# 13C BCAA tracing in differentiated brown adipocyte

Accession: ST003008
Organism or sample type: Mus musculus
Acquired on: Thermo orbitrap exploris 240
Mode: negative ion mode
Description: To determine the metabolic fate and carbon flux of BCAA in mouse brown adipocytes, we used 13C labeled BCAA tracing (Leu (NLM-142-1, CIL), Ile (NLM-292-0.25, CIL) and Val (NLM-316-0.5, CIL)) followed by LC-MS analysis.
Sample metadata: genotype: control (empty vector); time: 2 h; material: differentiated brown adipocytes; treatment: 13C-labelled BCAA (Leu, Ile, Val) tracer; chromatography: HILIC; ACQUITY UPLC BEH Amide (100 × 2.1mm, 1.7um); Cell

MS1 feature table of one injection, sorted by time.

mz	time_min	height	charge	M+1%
235.9536	7.03	3.2e5	-	-
232.9791	7.03	1.2e5	-	-
313.9312	7.03	1.1e5	-	-
129.0193	7.06	3.8e5	-	-
506.1364	7.06	3.0e5	-	-
112.9856	7.07	9.4e5	-	-
318.0766	7.07	8.0e5	-	-
135.9805	7.07	3.6e5	-	-
173.0931	7.07	3.4e5	-	-
340.0578	7.07	3.2e5	-	-
443.1405	7.07	1.9e5	-	-
353.1561	7.07	1.7e5	-	-
365.0315	7.07	1.4e5	-	-
165.0403	7.07	1.3e5	-	-
150.0399	7.07	1.1e5	-	-
217.9837	7.07	1.1e5	-	-
349.0745	7.07	1.0e5	-	-
427.0185	7.07	1.0e5	-	-
447.0349	7.07	9.5e4	-	-
381.0088	7.07	8.4e4	-	-
547.1686	7.08	9.9e5	-	-
223.0200	7.08	8.4e5	1	12
283.0298	7.08	8.2e5	-	-
145.0619	7.08	7.3e5	1	11
236.0776	7.08	7.0e5	-	-
325.1255	7.08	5.2e5	-	-
305.0232	7.08	5.1e5	-	-
200.0330	7.08	4.3e5	-	-
278.0259	7.08	3.3e5	-	-
115.0037	7.08	3.1e5	-	-
345.0151	7.08	2.7e5	-	-
156.9908	7.08	2.4e5	-	-
334.1260	7.08	2.4e5	-	-
299.0064	7.08	2.3e5	-	-
130.0510	7.08	2.1e5	-	-
203.0868	7.08	1.9e5	-	-
344.1016	7.08	1.9e5	-	-
325.0770	7.08	1.9e5	-	-
331.0444	7.08	1.7e5	-	-
164.0387	7.08	1.7e5	-	-
341.1084	7.08	1.5e5	-	-
311.1097	7.08	1.5e5	-	-
253.0565	7.08	1.3e5	-	-
260.9804	7.08	1.2e5	-	-
78.9586	7.08	1.1e5	-	-
327.1321	7.08	1.1e5	-	-
116.0354	7.08	1.1e5	-	-
184.9379	7.08	1.0e5	-	-
175.0248	7.08	8.7e4	-	-
129.0558	7.08	8.5e4	-	-
153.0669	7.08	8.1e4	-	-
85.0295	7.08	7.6e4	-	-
320.9972	7.08	7.6e4	-	-
333.1307	7.08	7.5e4	-	-
221.0122	7.08	7.5e4	-	-
303.9977	7.08	7.2e4	-	-
222.0620	7.10	9.6e5	1	8
366.1085	7.10	9.1e5	-	-
87.0087	7.10	7.1e5	-	-
217.0030	7.10	6.8e5	-	-
261.0592	7.10	3.9e5	-	-
191.0197	7.10	3.8e5	-	-
266.0881	7.10	3.8e5	1	18
203.0742	7.10	3.6e5	-	-
114.0197	7.10	3.3e5	-	-
199.0013	7.10	2.8e5	-	-
177.0405	7.10	2.7e5	-	-
321.0805	7.10	2.6e5	-	-
131.0462	7.10	2.5e5	-	-
163.0248	7.10	2.3e5	-	-
343.0618	7.10	2.3e5	-	-
159.0298	7.10	2.2e5	-	-
99.0087	7.10	1.9e5	-	-
281.0045	7.10	1.7e5	-	-
165.0405	7.10	1.6e5	-	-
365.0893	7.10	1.5e5	-	-
324.0509	7.10	1.4e5	-	-
258.9824	7.10	1.4e5	-	-
184.0284	7.10	1.3e5	-	-
125.0245	7.10	1.2e5	-	-
171.0063	7.10	1.2e5	-	-
158.0094	7.10	1.1e5	-	-
166.9837	7.10	9.2e4	-	-
135.0452	7.10	9.0e4	-	-
175.0379	7.10	8.2e4	-	-
168.9893	7.10	7.3e4	-	-
100.0040	7.10	6.8e4	-	-
119.0350	7.11	4.9e5	-	-
136.1075	7.11	3.4e5	-	-
128.0353	7.11	2.8e5	-	-
269.0879	7.11	2.0e5	-	-
203.0861	7.11	1.9e5	-	-
282.0335	7.11	1.6e5	-	-
380.0588	7.11	1.2e5	-	-
324.0939	7.11	1.2e5	-	-
96.9696	7.11	1.0e5	-	-
641.0907	7.11	9.5e4	-	-
166.9751	7.11	9.4e4	-	-
256.2364	7.11	8.3e4	-	-
491.0146	7.11	7.9e4	-	-
383.0833	7.13	9.4e5	-	-
155.0018	7.13	9.3e5	-	-
278.9815	7.13	4.5e5	-	-
181.9860	7.13	4.4e5	-	-
326.1096	7.13	3.8e5	-	-
250.0310	7.13	3.4e5	1	17
217.0466	7.13	2.6e5	-	-
416.1408	7.13	2.3e5	-	-
162.9824	7.13	2.0e5	-	-
361.0066	7.13	1.8e5	-	-
156.0303	7.13	1.2e5	-	-
339.0691	7.14	6.0e5	1	22
168.0278	7.14	5.4e5	-	-
103.0594	7.14	5.2e5	-	-
263.0796	7.14	3.6e5	-	-
228.0491	7.14	3.6e5	-	-
163.0026	7.14	3.1e5	-	-
150.0593	7.14	3.1e5	-	-
194.9059	7.14	3.0e5	-	-
359.0443	7.14	2.9e5	-	-
484.1160	7.14	2.9e5	-	-
146.0497	7.14	2.7e5	-	-
506.0980	7.14	2.6e5	-	-
146.0417	7.14	2.5e5	-	-
320.0113	7.14	1.6e5	-	-
183.9707	7.14	1.6e5	-	-
353.0363	7.14	1.4e5	-	-
104.0628	7.14	1.2e5	-	-
201.9813	7.14	1.1e5	-	-
488.1620	7.14	9.0e4	-	-
230.0557	7.14	7.6e4	-	-
112.9856	7.16	1.0e6	-	-
136.9646	7.16	4.8e5	-	-
245.9712	7.16	3.3e5	1	18
146.0490	7.16	2.4e5	-	-
293.0992	7.16	2.4e5	-	-
98.0247	7.16	2.2e5	-	-
336.0510	7.16	2.2e5	-	-
451.1139	7.16	2.2e5	-	-
170.0345	7.16	1.2e5	-	-
270.0733	7.16	9.9e4	-	-
316.0613	7.16	9.0e4	-	-
320.0559	7.16	7.2e4	-	-
133.0139	7.17	9.6e5	1	6
475.1116	7.17	6.4e5	1	29
497.0936	7.17	5.9e5	1	27
367.0561	7.17	3.3e5	-	-
305.0451	7.17	3.2e5	-	-
307.0747	7.17	2.6e5	-	-
123.9021	7.17	2.4e5	-	-
309.0399	7.17	2.3e5	-	-
477.1181	7.17	2.3e5	-	-
499.1002	7.17	2.1e5	-	-
272.0889	7.17	2.0e5	-	-
114.9363	7.17	1.5e5	-	-
519.0756	7.17	1.4e5	1	42
331.0721	7.17	1.1e5	-	-
243.0622	7.17	1.1e5	-	-
489.0698	7.17	9.7e4	-	-
513.0680	7.17	8.5e4	-	-
229.0119	7.17	8.2e4	-	-
442.0324	7.17	7.4e4	-	-
657.1248	7.19	4.7e5	1	25
207.0510	7.19	4.6e5	-	-
160.0251	7.19	2.7e5	-	-
321.0876	7.19	2.1e5	-	-
679.1062	7.19	1.8e5	1	24
406.0015	7.19	1.4e5	-	-
344.0318	7.19	1.4e5	-	-
258.0733	7.19	1.2e5	-	-
125.9004	7.19	1.0e5	-	-
116.9345	7.19	8.1e4	-	-
278.0005	7.19	7.4e4	-	-
350.0399	7.20	2.2e5	-	-
410.0612	7.20	1.8e5	-	-
179.0381	7.20	1.6e5	-	-
233.0475	7.20	1.1e5	-	-
241.0119	7.21	1.8e5	-	-
438.0823	7.21	1.6e5	-	-
274.0254	7.23	8.1e5	1	11
289.0179	7.23	4.7e5	1	11
119.0350	7.23	4.6e5	-	-
71.0138	7.23	4.5e5	1	6
235.9916	7.23	4.3e5	1	6
483.0779	7.23	3.6e5	1	13
461.0959	7.23	2.9e5	1	24
72.9931	7.23	2.1e5	-	-
386.9689	7.23	2.1e5	-	-
462.0797	7.23	2.1e5	-	-
301.0656	7.23	1.8e5	-	-
232.9396	7.23	1.6e5	-	-
267.0359	7.23	1.3e5	-	-
484.0619	7.23	1.3e5	-	-
278.0320	7.23	1.3e5	-	-
570.0762	7.23	1.3e5	-	-
321.0638	7.23	1.2e5	-	-
331.9978	7.23	8.6e4	-	-
323.0476	7.23	6.9e4	-	-
288.0338	7.24	1.0e6	1	16
308.9922	7.24	9.4e5	1	11
313.9691	7.24	3.3e5	-	-
331.9480	7.24	1.7e5	-	-
279.0350	7.24	1.6e5	-	-
310.0158	7.24	1.3e5	1	22
202.0736	7.24	1.1e5	-	-
327.0018	7.24	9.6e4	-	-
458.0431	7.24	9.3e4	-	-
331.0438	7.24	9.1e4	-	-
231.9555	7.24	8.2e4	-	-
638.0978	7.24	8.1e4	1	23
392.9422	7.24	7.9e4	-	-
290.0599	7.24	7.8e4	-	-
304.0078	7.24	7.4e4	-	-
444.0367	7.24	7.3e4	-	-
465.0349	7.24	7.2e4	-	-
597.0891	7.24	6.9e4	-	-
309.0318	7.26	4.5e5	1	14
442.0690	7.26	4.3e5	1	24
331.0137	7.26	2.2e5	1	14
464.0509	7.26	1.8e5	-	-
619.0704	7.26	1.7e5	-	-
303.0237	7.26	1.6e5	-	-
315.9645	7.26	1.2e5	-	-
135.0403	7.26	1.1e5	-	-
486.0328	7.26	8.6e4	-	-
357.0119	7.26	7.8e4	-	-
325.0057	7.26	7.3e4	1	35
641.0526	7.26	7.0e4	-	-
154.0122	7.27	2.6e5	1	12
316.0611	7.27	1.2e5	-	-
247.9711	7.27	1.0e5	-	-
236.0153	7.28	6.0e5	1	11
214.0333	7.28	3.2e5	1	11
119.0350	7.30	3.8e5	-	-
217.0078	7.30	3.7e5	1	8
203.0309	7.30	1.8e5	-	-
217.9918	7.30	1.8e5	-	-
254.9912	7.30	1.1e5	-	-
101.0244	7.31	5.2e5	-	-
412.0683	7.32	1.6e5	2	35
428.0574	7.32	1.3e5	-	-
486.0431	7.32	1.2e5	-	-
355.0407	7.32	1.1e5	-	-
251.9893	7.32	9.9e4	-	-
115.0037	7.34	1.0e6	-	-
133.0179	7.34	2.0e5	-	-
172.9579	7.35	4.1e5	-	-
73.0295	7.35	2.6e5	-	-
318.0185	7.35	1.7e5	-	-
563.0324	7.36	8.9e4	-	-
181.0094	7.36	7.9e4	-	-
272.0542	7.38	3.2e5	-	-
386.0330	7.38	1.9e5	-	-
226.9963	7.38	1.6e5	-	-
198.0173	7.38	1.1e5	-	-
294.0362	7.38	9.3e4	-	-
564.0629	7.39	6.8e4	-	-
542.0810	7.41	1.9e5	-	-
223.0200	7.41	1.8e5	-	-
305.0233	7.41	8.5e4	-	-
258.0467	7.41	8.3e4	-	-
299.0063	7.41	8.0e4	-	-
146.9660	7.42	1.7e5	-	-
246.9812	7.42	1.1e5	-	-
210.9723	7.42	7.4e4	-	-
534.0972	7.43	2.5e5	1	22
258.0385	7.45	2.7e5	-	-
308.0560	7.45	2.5e5	-	-
175.0360	7.46	6.8e5	-	-
240.8708	7.46	1.9e5	-	-
272.0889	7.46	1.2e5	-	-
234.8722	7.46	1.2e5	-	-
237.8712	7.46	1.1e5	-	-
236.8705	7.46	6.9e4	-	-
242.8728	7.46	6.8e4	-	-
343.0688	7.48	5.3e5	1	11
425.0722	7.48	1.2e5	-	-
238.8701	7.48	1.2e5	-	-
365.0508	7.48	9.0e4	-	-
374.0659	7.49	3.2e5	-	-
202.0358	7.49	1.0e5	-	-
353.0768	7.50	5.9e5	1	11
304.1152	7.50	2.6e5	1	15
399.0460	7.50	1.9e5	-	-
375.0588	7.50	1.2e5	-	-
403.5554	7.50	9.6e4	2	32
320.0560	7.50	7.6e4	-	-
78.9590	7.52	3.8e5	-	-
192.9883	7.52	2.2e5	-	-
188.9626	7.52	1.3e5	-	-
266.9401	7.52	1.0e5	-	-
243.0987	7.52	9.8e4	-	-
435.0847	7.52	7.9e4	-	-
194.9059	7.53	1.1e6	-	-
195.9058	7.53	1.8e5	1	10
179.0381	7.53	1.4e5	-	-
274.9916	7.53	1.2e5	-	-
296.9735	7.53	9.8e4	-	-
482.1450	7.55	2.4e5	1	21
272.8833	7.55	2.0e5	-	-
236.9531	7.55	1.5e5	1	11
219.0623	7.55	1.2e5	-	-
307.1149	7.55	9.9e4	-	-
235.9536	7.56	7.7e5	-	-
440.1323	7.56	2.8e5	1	17
313.9311	7.56	2.8e5	1	20
278.0006	7.56	2.2e5	-	-
225.0994	7.56	1.7e5	-	-
208.9346	7.56	1.4e5	-	-
219.5626	7.56	1.1e5	-	-
196.9943	7.56	9.7e4	-	-
172.9579	7.57	6.6e5	-	-
116.9286	7.57	2.6e5	-	-
154.0622	7.57	2.6e5	-	-
232.9791	7.57	1.1e5	-	-
154.9474	7.57	8.9e4	-	-
203.0674	7.57	8.4e4	-	-
173.9574	7.57	7.0e4	-	-
188.0200	7.59	2.7e5	-	-
85.0295	7.60	5.8e5	-	-
96.9597	7.60	5.8e5	-	-
537.0969	7.60	3.3e5	-	-
428.0587	7.60	1.1e5	-	-
152.0231	7.60	8.7e4	-	-
282.9484	7.60	8.5e4	-	-
343.0908	7.60	6.8e4	-	-
563.1238	7.61	8.6e5	1	22
130.0227	7.61	5.8e5	1	17
270.9255	7.61	5.8e5	-	-
111.0088	7.61	5.5e5	-	-
635.0642	7.61	3.7e5	-	-
312.8557	7.61	2.7e5	-	-
200.9452	7.61	2.5e5	-	-
309.8561	7.61	1.7e5	-	-
306.8571	7.61	1.4e5	-	-
281.0583	7.61	1.3e5	-	-
112.0122	7.61	1.3e5	-	-
238.8915	7.61	1.3e5	-	-
154.9751	7.61	1.2e5	-	-
422.0257	7.61	1.2e5	-	-
314.8585	7.61	1.1e5	-	-
86.0328	7.61	1.1e5	-	-
210.9106	7.61	1.0e5	-	-
466.0052	7.61	1.0e5	-	-
260.8734	7.61	9.2e4	-	-
251.9797	7.61	7.4e4	-	-
440.0365	7.61	7.3e4	-	-
218.9444	7.61	7.0e4	-	-
444.0231	7.63	4.3e5	-	-
661.0914	7.63	2.6e5	-	-
429.0581	7.63	2.5e5	-	-
434.8260	7.63	1.9e5	-	-
456.8079	7.63	1.3e5	-	-
178.9632	7.63	1.2e5	-	-
176.9169	7.64	9.6e5	-	-
314.8770	7.64	7.7e5	-	-
254.8943	7.64	5.7e5	-	-
119.0350	7.64	4.7e5	-	-
336.8590	7.64	4.5e5	-	-
73.0295	7.64	3.1e5	-	-
292.8951	7.64	2.9e5	-	-
121.0885	7.64	2.6e5	-	-
98.9643	7.64	2.4e5	-	-
97.9595	7.64	2.3e5	-	-
218.9052	7.64	1.7e5	-	-
541.9905	7.64	1.4e5	-	-
232.8834	7.64	1.3e5	-	-
234.9320	7.64	1.2e5	-	-
203.0741	7.64	9.1e4	-	-
230.9817	7.64	8.5e4	-	-
352.8323	7.64	7.3e4	-	-
302.5337	7.66	5.7e5	2	25
726.0240	7.66	2.9e5	-	-
300.0397	7.66	1.6e5	-	-
175.9370	7.66	1.5e5	-	-
96.9570	7.66	9.1e4	-	-
251.9586	7.67	6.2e5	-	-
252.9425	7.67	4.0e5	-	-
328.9408	7.67	3.8e5	-	-
628.0564	7.67	3.3e5	-	-
145.0417	7.67	2.8e5	-	-
143.0350	7.67	2.8e5	1	12
270.9255	7.67	2.5e5	1	30
136.1075	7.67	2.0e5	-	-
290.9559	7.67	1.7e5	-	-
279.9535	7.67	1.6e5	-	-
176.9332	7.67	1.1e5	-	-
101.0519	7.67	9.7e4	-	-
748.0062	7.67	9.4e4	-	-
127.0312	7.67	8.5e4	-	-
125.0245	7.67	7.7e4	-	-
99.0451	7.67	7.6e4	-	-
270.9318	7.69	6.4e5	-	-
261.0018	7.69	5.5e5	-	-
305.0281	7.69	4.5e5	1	13
352.0452	7.69	3.5e5	-	-
153.9911	7.69	2.8e5	-	-
253.0096	7.69	2.3e5	-	-
303.0124	7.69	2.2e5	-	-
496.0740	7.69	1.9e5	-	-
